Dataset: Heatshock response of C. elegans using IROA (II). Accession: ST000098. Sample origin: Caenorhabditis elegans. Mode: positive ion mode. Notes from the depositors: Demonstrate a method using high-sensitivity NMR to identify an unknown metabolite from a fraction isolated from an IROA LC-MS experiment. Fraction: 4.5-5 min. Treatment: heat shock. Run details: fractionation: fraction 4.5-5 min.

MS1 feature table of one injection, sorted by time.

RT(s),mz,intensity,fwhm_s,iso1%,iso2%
289,123.0488,7.3e5,6,-,-
289,169.0860,6.0e5,5,-,-
289,205.1071,5.5e5,3,-,-
289,402.1320,4.5e5,3,35,-
289,328.1598,4.1e5,3,-,-
290,187.0966,8.4e5,3,-,-
290,227.1754,5.4e6,3,14,-
290,115.0885,6.4e5,3,-,-
290,254.1879,5.2e6,3,-,-
290,253.1846,1.9e6,3,-,-
290,158.0965,1.5e6,3,-,-
290,251.1779,1.2e6,3,-,-
290,304.0792,7.2e5,2,-,-
291,135.1016,2.5e6,3,10,-
291,252.1812,1.0e6,3,-,-
291,250.1746,5.9e5,3,-,-
291,305.0826,4.6e5,2,-,-
291,343.0789,7.8e5,3,-,-
291,353.1124,7.1e5,3,-,-
291,354.1158,6.8e5,3,-,-
291,274.1849,6.7e5,3,25,-
291,278.1983,4.9e5,3,-,-
291,352.1092,4.9e5,3,-,-
291,288.1808,4.6e5,2,-,-
291,103.0754,4.5e5,3,-,-
291,152.1283,4.3e5,3,-,-
291,344.0823,4.2e5,3,-,-
291,270.1715,7.7e5,3,-,-
291,265.1547,6.9e5,3,-,-
291,211.0939,6.1e5,3,-,-
291,279.2017,5.9e5,3,-,-
291,265.1118,4.8e5,3,-,-
291,266.1580,4.2e5,3,-,-
292,236.1646,1.0e6,3,14,-
292,402.2124,4.4e5,3,-,-
292,177.0500,1.1e6,3,-,-
292,258.0650,8.1e5,3,18,20
292,282.1540,4.1e5,3,-,-
292,322.0898,5.5e6,3,-,-
292,144.0752,4.7e6,4,-,-
